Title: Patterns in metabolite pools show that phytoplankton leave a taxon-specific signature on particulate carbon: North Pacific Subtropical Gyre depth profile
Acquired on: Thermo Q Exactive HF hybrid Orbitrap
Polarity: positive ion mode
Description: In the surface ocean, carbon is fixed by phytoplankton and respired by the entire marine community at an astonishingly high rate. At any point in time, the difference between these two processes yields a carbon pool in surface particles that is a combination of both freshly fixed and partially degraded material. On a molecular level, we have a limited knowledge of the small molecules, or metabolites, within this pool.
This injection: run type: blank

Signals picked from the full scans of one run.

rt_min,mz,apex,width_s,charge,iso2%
7.72,136.062,6.2e5,1,-,-
7.75,188.062,3.1e6,4,2,-
7.75,196.048,1.8e6,4,2,-
7.75,208.575,1.5e6,4,2,-
7.75,274.090,7.8e5,3,2,-
7.81,304.176,8.5e5,3,1,-
7.82,113.060,5.7e5,3,1,-
7.94,244.191,8.0e5,3,1,-
7.94,226.180,5.7e5,3,1,-
8.10,136.062,6.1e5,2,-,-
8.15,100.076,1.1e6,1,-,-
8.15,127.039,5.9e5,1,-,-
8.19,136.062,6.8e5,1,-,-
8.32,182.136,8.4e5,3,1,4
8.32,136.062,5.9e5,1,-,-
8.42,315.159,5.9e5,3,1,-
8.44,228.196,1.1e6,7,1,-
8.61,317.196,7.4e5,3,1,-
8.67,343.296,6.2e5,3,1,-
8.88,136.062,6.2e5,1,-,-
8.89,118.065,3.5e6,28,1,-
8.90,171.149,1.2e6,23,1,-
8.95,314.185,9.5e5,3,1,4
9.03,136.062,5.7e5,1,-,-
9.04,274.274,7.0e5,4,1,-
9.35,419.243,8.1e5,3,1,4
9.53,419.243,2.0e6,3,1,3
9.66,131.534,1.2e6,2,-,-
9.66,111.021,1.0e6,2,-,-
9.66,94.046,7.6e5,16,-,-
9.66,156.991,6.7e5,1,-,-
10.02,315.196,3.7e6,3,1,2
10.05,433.259,2.3e6,3,1,4
10.25,433.259,5.9e6,3,1,4
10.25,455.241,6.4e5,3,1,4
10.25,415.248,5.9e5,3,1,5
10.40,450.286,6.2e5,3,1,4
10.40,433.259,5.7e5,3,1,4
10.45,242.284,1.7e6,26,1,2
10.49,235.169,9.4e5,3,1,-
10.49,199.988,5.8e5,3,-,-
10.55,199.988,6.4e5,3,-,-
10.57,123.049,1.1e6,473,-,-
10.60,122.547,9.5e6,486,-,-
10.63,199.988,7.1e5,4,-,-
10.65,199.988,7.6e5,2,-,-
10.72,279.159,6.3e5,5,1,-
10.77,199.988,6.6e5,6,-,-
10.81,110.522,9.7e5,587,-,-
10.94,199.988,7.2e5,7,-,-
10.94,313.144,1.1e6,4,1,-
11.04,110.020,1.1e7,588,-,-
11.06,196.017,2.0e6,511,-,-
11.10,199.988,6.1e5,2,-,-
11.13,199.988,5.7e5,3,-,-
11.13,242.284,1.1e7,4,1,1
11.18,109.023,7.0e5,571,-,-
11.26,199.988,6.0e5,6,-,-
11.70,308.263,6.5e6,1,1,2
11.70,270.279,4.7e6,3,1,1
13.10,338.342,6.5e5,3,1,3
13.12,391.284,5.3e6,3,1,3
13.12,149.023,6.5e5,3,1,-
13.12,413.267,5.8e5,3,1,3
13.12,438.320,5.6e5,3,1,4
13.12,130.534,1.4e6,400,-,-
13.60,435.411,1.7e6,2,1,5
14.19,435.411,3.2e6,3,-,-
14.19,436.417,2.2e6,3,1,2
14.19,453.421,7.7e5,3,1,5
14.44,537.536,7.8e5,4,1,6
14.80,565.568,7.6e5,6,1,8
16.97,101.071,7.5e5,281,-,-
17.96,144.982,6.2e5,226,-,-
